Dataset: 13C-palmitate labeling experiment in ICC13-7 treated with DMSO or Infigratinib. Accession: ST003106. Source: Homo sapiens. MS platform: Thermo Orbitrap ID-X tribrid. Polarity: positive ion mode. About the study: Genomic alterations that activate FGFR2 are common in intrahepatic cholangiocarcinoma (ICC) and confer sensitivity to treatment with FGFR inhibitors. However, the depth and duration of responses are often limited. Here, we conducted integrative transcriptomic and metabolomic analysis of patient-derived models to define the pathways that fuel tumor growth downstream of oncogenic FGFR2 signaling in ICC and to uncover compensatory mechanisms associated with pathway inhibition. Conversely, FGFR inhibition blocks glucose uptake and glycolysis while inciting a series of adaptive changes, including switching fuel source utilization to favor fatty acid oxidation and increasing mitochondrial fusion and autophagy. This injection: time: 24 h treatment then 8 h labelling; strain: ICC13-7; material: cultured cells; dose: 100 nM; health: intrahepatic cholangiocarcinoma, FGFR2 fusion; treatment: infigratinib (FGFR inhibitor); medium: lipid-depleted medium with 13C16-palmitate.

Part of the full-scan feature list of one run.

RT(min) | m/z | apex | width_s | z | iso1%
10.10 | 412.168 | 1.9e4 | 50 | - | -
10.10 | 415.180 | 1.6e4 | 41 | - | -
10.10 | 427.136 | 1.4e4 | 51 | - | -
10.10 | 413.139 | 1.4e4 | 41 | - | -
10.10 | 416.175 | 1.3e4 | 41 | - | -
10.10 | 420.190 | 1.1e4 | 41 | - | -
10.10 | 435.217 | 1.1e4 | 23 | - | -
10.10 | 418.210 | 1.0e4 | 18 | - | -
10.10 | 439.071 | 9.5e3 | 37 | - | -
10.10 | 419.316 | 8.9e3 | 18 | - | -
10.10 | 413.171 | 8.7e3 | 18 | - | -
10.10 | 406.191 | 8.2e3 | 18 | - | -
10.10 | 409.189 | 7.2e3 | 23 | - | -
10.10 | 426.143 | 7.2e3 | 23 | - | -
10.10 | 409.686 | 6.7e3 | 33 | - | -
10.10 | 417.134 | 6.2e3 | 50 | - | -
10.10 | 436.184 | 5.6e3 | 50 | - | -
10.10 | 436.342 | 5.3e3 | 37 | - | -
10.10 | 403.136 | 4.1e3 | 38 | - | -
10.10 | 387.124 | 3.8e3 | 112 | - | -
10.10 | 433.240 | 3.5e3 | 24 | - | -
10.10 | 408.174 | 2.8e3 | 19 | - | -
10.10 | 411.182 | 2.4e3 | 38 | - | -
10.10 | 395.154 | 2.1e3 | 41 | 1 | 14
10.10 | 369.113 | 1.9e3 | 41 | 1 | 13
10.10 | 377.143 | 1.7e3 | 41 | - | -
10.10 | 389.121 | 1.1e3 | 112 | - | -
10.10 | 376.147 | 4.8e2 | 41 | - | -
10.17 | 408.149 | 1.8e5 | 23 | 1 | 12
10.17 | 426.160 | 1.0e5 | 23 | - | -
10.17 | 411.129 | 5.2e4 | 23 | - | -
10.17 | 407.153 | 4.7e4 | 18 | 1 | 30
10.17 | 422.165 | 3.2e4 | 23 | - | -
10.17 | 404.175 | 2.3e4 | 41 | 1 | 26
10.17 | 425.163 | 2.3e4 | 23 | - | -
10.17 | 402.196 | 2.2e4 | 28 | - | -
10.17 | 427.152 | 1.8e4 | 32 | - | -
10.17 | 420.198 | 1.4e4 | 50 | - | -
10.17 | 432.207 | 1.3e4 | 18 | - | -
10.17 | 414.130 | 1.1e4 | 14 | - | -
10.17 | 424.191 | 1.0e4 | 23 | - | -
10.17 | 421.169 | 9.4e3 | 23 | - | -
10.17 | 432.147 | 9.4e3 | 18 | - | -
10.17 | 425.145 | 9.2e3 | 41 | - | -
10.17 | 439.179 | 8.8e3 | 23 | - | -
10.17 | 439.200 | 8.0e3 | 18 | - | -
10.17 | 404.231 | 7.5e3 | 18 | - | -
10.17 | 406.064 | 6.7e3 | 28 | - | -
10.17 | 417.377 | 6.1e3 | 28 | - | -
10.17 | 420.153 | 5.1e3 | 41 | - | -
10.17 | 409.169 | 5.1e3 | 32 | - | -
10.17 | 417.195 | 5.0e3 | 23 | - | -
10.17 | 406.209 | 4.5e3 | 23 | - | -
10.17 | 415.200 | 3.9e3 | 88 | - | -
10.17 | 416.157 | 3.4e3 | 60 | - | -
10.17 | 416.200 | 3.1e3 | 28 | - | -
10.17 | 428.381 | 1.7e3 | 38 | - | -
10.25 | 427.161 | 2.2e6 | 37 | 1 | 14
10.25 | 428.160 | 7.1e4 | 46 | - | -
10.25 | 401.200 | 5.3e4 | 32 | 1 | 20
10.25 | 402.179 | 3.5e4 | 28 | - | -
10.25 | 426.136 | 2.2e4 | 23 | - | -
10.25 | 413.200 | 1.8e4 | 28 | - | -
10.25 | 429.110 | 1.5e4 | 18 | - | -
10.25 | 429.122 | 1.3e4 | 18 | - | -
10.25 | 404.201 | 1.2e4 | 28 | - | -
10.25 | 432.116 | 1.1e4 | 23 | - | -
10.25 | 435.093 | 1.1e4 | 18 | - | -
10.25 | 409.270 | 9.6e3 | 18 | - | -
10.25 | 428.142 | 9.5e3 | 23 | - | -
10.25 | 438.379 | 8.2e3 | 99 | - | -
10.25 | 423.182 | 8.1e3 | 37 | - | -
10.25 | 409.131 | 7.4e3 | 23 | - | -
10.25 | 400.200 | 7.3e3 | 23 | 1 | 40
10.25 | 416.194 | 6.9e3 | 37 | - | -
10.25 | 430.210 | 6.8e3 | 23 | - | -
10.25 | 425.124 | 4.7e3 | 28 | - | -
10.25 | 438.271 | 4.3e3 | 37 | - | -
10.33 | 435.146 | 2.1e5 | 37 | 1 | 13
10.33 | 434.150 | 5.3e4 | 28 | 1 | 17
10.33 | 427.180 | 1.6e4 | 37 | - | -
10.33 | 428.175 | 1.2e4 | 56 | - | -
10.33 | 408.238 | 1.2e4 | 28 | - | -
10.33 | 427.149 | 8.3e3 | 23 | - | -
10.33 | 432.152 | 5.5e3 | 32 | - | -
10.33 | 431.150 | 5.2e3 | 41 | - | -
10.33 | 420.135 | 3.1e3 | 28 | - | -
10.33 | 391.159 | 5.4e2 | 37 | - | -
10.40 | 409.150 | 5.2e5 | 46 | 1 | 15
10.40 | 434.205 | 1.9e5 | 50 | 1 | 6
10.40 | 434.198 | 5.5e4 | 55 | 1 | 20
10.40 | 415.185 | 3.6e4 | 37 | 2 | 30
10.40 | 405.198 | 2.0e4 | 51 | - | -
10.40 | 405.101 | 2.0e4 | 37 | - | -
10.40 | 421.185 | 1.4e4 | 50 | - | -
10.40 | 433.193 | 1.2e4 | 28 | - | -
10.40 | 422.161 | 1.1e4 | 23 | - | -
10.40 | 413.149 | 1.0e4 | 14 | - | -
10.40 | 436.175 | 9.5e3 | 23 | - | -
10.40 | 412.177 | 8.9e3 | 41 | - | -
